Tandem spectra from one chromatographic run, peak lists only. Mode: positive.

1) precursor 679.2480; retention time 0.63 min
337.106|389 338.111|109 365.136|999 366.138|150 367.139|31

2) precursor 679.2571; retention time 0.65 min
337.047|33 337.104|593 338.105|89 365.082|35 365.136|999
366.138|280

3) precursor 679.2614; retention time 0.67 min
337.105|486 338.107|114 365.135|999 366.139|213

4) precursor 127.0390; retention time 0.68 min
81.028|37 81.073|52 83.089|57 84.960|185 90.940|30
99.041|50 100.027|40 102.958|50 102.970|74 115.028|65
120.982|47 127.039|999

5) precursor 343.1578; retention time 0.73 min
105.033|129 163.076|999 164.078|129 200.136|33

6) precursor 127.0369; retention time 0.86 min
84.044|60 84.961|199 86.059|63 86.992|58 89.022|50
109.029|50 127.038|999

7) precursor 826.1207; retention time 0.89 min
144.082|39 146.060|60 188.069|268 189.077|84 205.065|66
205.098|235 206.107|47 207.109|45 225.966|45 226.755|51
246.773|45 247.935|129 295.899|51 297.921|53 341.035|47
343.959|39 345.930|44 361.917|44 373.954|41 393.975|65
411.976|47 421.469|39 432.479|42 475.992|45 477.987|59
489.965|42 506.535|54 533.340|48 540.003|150 590.003|51
590.922|47 621.249|51 622.030|999 623.029|180 657.202|53
747.007|74

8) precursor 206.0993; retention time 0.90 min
118.065|71 132.078|33 142.066|32 143.072|38 144.079|124
146.060|371 147.061|51 159.091|84 170.060|49 188.071|999
189.074|157

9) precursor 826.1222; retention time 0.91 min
164.953|31 188.069|208 205.096|181 353.961|31 393.962|35
477.985|69 478.110|38 491.184|32 512.568|31 540.004|73
622.027|999 623.028|115

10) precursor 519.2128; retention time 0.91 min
121.065|86 127.041|56 144.079|43 146.037|70 146.060|341
147.064|48 170.051|59 187.137|62 188.071|999 189.054|54
189.078|191 204.077|62 205.095|725 206.102|142 227.037|54
229.152|54 251.067|102 255.136|62 294.037|46 331.127|48
337.104|99 343.117|46 358.156|48 370.057|75 371.034|48
372.029|59 387.058|48 396.940|72 422.108|51 426.503|102
429.266|48 459.097|70 472.041|70 487.547|99 501.286|59
517.248|83

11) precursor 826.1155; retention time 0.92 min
146.059|74 188.069|189 205.096|383 206.099|47 289.942|49
540.003|63 558.018|39 622.029|999 623.028|123 644.023|53

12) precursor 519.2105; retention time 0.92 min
118.063|66 119.073|54 131.026|82 132.080|80 144.062|52
144.081|236 146.062|471 159.092|158 170.059|80 187.984|52
188.001|57 188.071|846 189.069|153 202.100|85 204.996|54
205.097|999 206.100|127 217.118|57 232.072|61 233.059|75
246.917|52 249.126|52 258.896|94 272.966|47 279.031|68
296.969|87 327.075|64 330.949|57 337.105|134 339.169|57
354.988|54 390.087|54 414.133|68 436.048|59 487.562|59
498.487|61

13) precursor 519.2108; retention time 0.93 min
97.032|33 118.062|60 119.076|34 120.075|34 138.056|32
166.047|42 178.086|33 186.057|38 188.071|923 189.078|236
204.082|31 205.095|999 206.101|110 275.199|31 297.043|32
307.204|40 399.120|33 442.504|32 488.547|36 503.240|36

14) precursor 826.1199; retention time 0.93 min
146.059|68 188.071|214 189.072|62 205.098|370 206.097|59
274.926|31 540.003|103 622.029|999 623.029|151 644.003|50

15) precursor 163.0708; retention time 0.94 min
105.033|776 106.040|55 116.998|94 119.050|63 125.032|88
129.076|72 135.150|50 135.951|94 139.986|143 147.047|83
149.044|88 161.037|77 163.074|999

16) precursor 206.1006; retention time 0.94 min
118.064|75 132.080|68 143.071|38 144.080|159 146.059|371
147.062|31 159.090|89 170.061|50 188.070|999 189.073|133

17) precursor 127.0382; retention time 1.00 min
84.961|294 85.041|55 108.017|57 115.028|43 127.038|999

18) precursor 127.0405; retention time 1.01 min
81.037|45 84.959|193 86.098|54 102.971|133 127.040|999

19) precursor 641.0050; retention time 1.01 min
149.060|389 162.021|128 181.046|195 186.085|128 199.109|138
201.965|123 203.107|128 246.919|154 248.993|164 270.984|149
292.996|128 298.100|143 315.130|266 327.250|138 337.104|164
338.127|164 348.004|159 374.978|159 378.218|123 388.252|164
393.983|154 396.927|118 417.961|118 447.103|154 472.105|123
478.976|143 481.699|118 484.437|149 498.023|118 524.515|195
562.006|118 602.024|487 603.033|256 630.726|164 638.316|159
641.002|999

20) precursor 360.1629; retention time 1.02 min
105.033|153 106.036|35 137.071|37 144.160|35 147.078|47
149.057|63 163.074|999 164.079|146 165.082|42 205.099|31
205.959|37 225.090|39 231.076|69 242.173|37 247.936|43
266.977|51 284.127|51 289.007|31 290.015|47 296.860|55
297.967|45 321.878|32 324.075|63 343.163|40 344.139|39

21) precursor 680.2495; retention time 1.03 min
337.103|479 338.102|128 365.135|999 366.138|227 622.033|42

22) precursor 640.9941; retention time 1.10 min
78.043|300 149.055|243 183.950|328 213.909|400 258.138|500
262.105|300 285.816|314 309.956|500 334.097|514 338.115|400
344.021|271 347.004|285 371.085|314 387.038|257 393.440|428
393.968|285 439.030|271 455.999|400 466.050|414 467.895|314
475.135|542 479.975|342 541.607|285 541.998|342 546.279|414
553.193|428 554.806|314 562.000|571 570.539|285 575.923|285
601.932|271 602.025|828 615.056|385 617.973|357 638.281|257
641.002|999

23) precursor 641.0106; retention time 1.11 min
149.050|448 200.189|208 216.932|291 252.040|468 283.333|437
283.916|219 316.942|239 334.089|354 335.927|250 337.105|593
338.121|291 345.062|260 385.936|270 397.980|375 433.096|260
450.800|302 454.001|250 456.972|208 457.968|312 476.467|364
483.215|302 487.936|229 489.004|239 493.088|250 501.244|260
507.472|260 520.000|312 542.580|458 544.993|239 551.078|239
553.047|395 568.447|219 598.010|260 602.052|239 603.032|395
641.006|999

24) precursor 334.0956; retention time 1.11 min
105.032|65 149.059|999 150.063|165 334.097|52

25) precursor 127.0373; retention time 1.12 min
80.047|38 82.067|52 84.043|52 84.960|300 101.034|123
120.974|56 127.038|999

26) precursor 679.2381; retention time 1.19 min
337.102|548 338.112|70 365.136|999 366.140|157 367.151|52

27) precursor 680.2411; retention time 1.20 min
337.104|488 338.108|86 339.109|32 365.135|999 366.138|219
367.146|60 622.029|30

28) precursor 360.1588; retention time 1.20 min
86.094|40 105.033|104 149.059|77 163.074|999 164.078|106
199.121|37 240.974|43 246.069|39 267.176|31 298.014|34
331.207|37

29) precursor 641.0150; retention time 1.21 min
212.922|490 224.975|470 228.044|490 228.979|470 242.844|568
250.933|470 282.082|490 283.101|451 294.938|490 304.162|490
322.838|509 323.175|627 329.012|627 337.107|999 365.139|568
410.932|509 412.068|470 422.932|490 426.850|431 429.447|451
436.952|431 459.963|549 470.313|588 477.185|490 485.044|431
497.120|666 526.572|431 528.813|549 538.587|607 562.139|549
574.503|431 577.142|509 581.127|568 596.555|607 602.023|862
622.034|451

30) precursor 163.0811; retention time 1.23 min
99.045|91 104.988|81 105.034|999 106.037|235 140.032|135
160.025|84

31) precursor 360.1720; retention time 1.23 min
77.037|42 99.043|37 105.034|298 149.040|55 149.060|66
157.021|40 163.075|999 164.079|113 209.089|37 209.117|36
229.118|37 231.086|47 237.110|47 258.002|37 277.102|40
277.193|50 301.174|50 307.157|40 315.073|60 315.122|32
318.990|62 321.173|36 327.235|39 335.952|32 338.980|44

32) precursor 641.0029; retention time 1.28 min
118.992|150 173.074|241 194.083|200 207.045|166 211.058|233
229.919|166 257.081|183 277.118|241 280.099|183 290.144|166
294.944|183 303.993|158 315.121|166 316.971|250 318.922|283
321.087|166 321.936|142 327.112|166 337.116|308 344.931|166
349.935|175 353.198|216 378.788|166 414.927|200 416.020|191
421.504|225 435.922|225 475.990|300 482.145|233 482.540|183
512.538|142 514.954|275 570.177|400 602.026|999 622.024|233
641.006|741

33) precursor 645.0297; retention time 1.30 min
126.054|109 149.060|999 150.063|447 179.002|126 197.007|158
214.976|147 247.927|153 267.049|104 272.995|175 274.978|158
290.946|109 294.113|136 315.126|180 316.126|104 328.880|175
331.232|180 335.097|136 337.100|693 352.943|120 375.177|136
391.096|235 391.933|147 467.084|104 479.017|104 483.795|142
497.831|109 515.512|136 519.036|169 526.969|136 534.313|158
562.018|109 574.012|104 618.965|131 622.039|191 641.494|120
642.026|175

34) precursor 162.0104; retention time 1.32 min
83.046|118 98.056|78 105.034|999 134.052|113 136.079|118
138.029|186 139.017|93 139.983|132 150.975|108 151.041|88

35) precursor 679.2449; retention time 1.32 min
337.060|36 337.104|529 338.110|92 365.136|999 366.139|181

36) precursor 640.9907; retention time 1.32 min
160.058|333 190.063|296 203.036|481 207.958|500 254.042|518
263.993|536 267.985|314 284.857|333 308.074|425 325.105|481
327.961|555 330.032|425 336.962|463 337.090|314 343.173|555
373.974|536 376.978|333 391.977|666 425.021|351 431.023|444
447.067|555 457.973|574 467.069|407 484.156|351 488.810|370
509.089|314 518.011|463 527.896|333 541.221|629 542.007|685
582.014|463 597.965|425 598.253|832 602.010|999 603.017|314
623.002|314

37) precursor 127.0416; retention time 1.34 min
82.067|48 84.960|412 97.028|48 102.971|56 105.065|50
110.009|50 110.062|34 120.979|52 127.039|999

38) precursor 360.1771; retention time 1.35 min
91.054|41 102.087|56 104.922|61 105.031|159 127.039|49
128.107|38 149.059|34 152.025|62 163.075|999 164.079|226
172.004|33 178.006|49 186.965|34 195.039|49 227.169|66
244.089|34 249.106|31 318.095|44 324.147|36 340.160|33

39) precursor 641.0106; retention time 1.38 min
149.061|999 229.917|232 254.930|222 256.058|232 272.930|293
276.067|323 288.943|333 305.987|444 326.138|212 328.158|222
329.128|232 337.108|252 344.102|222 371.446|282 372.924|303
374.861|282 377.865|252 400.072|303 413.994|282 423.030|343
426.090|242 436.060|242 442.039|222 443.395|282 462.682|262
479.821|212 518.010|282 524.339|303 539.544|313 545.991|232
546.966|222 583.056|232 601.993|596 602.023|605 603.022|343
622.055|222

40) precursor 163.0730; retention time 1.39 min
85.030|79 95.037|41 98.985|34 105.032|352 106.034|92
125.916|51 126.047|105 130.034|75 145.013|41 163.076|999

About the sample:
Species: Homo sapiens
Instrument: impact
Extract: ethanol-water (9:1)
Time: day 2
Method: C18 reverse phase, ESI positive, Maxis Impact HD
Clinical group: healthy
Material: feces
Title: Malawi Legume Study
Tags: Stool, metabolomics
Accession: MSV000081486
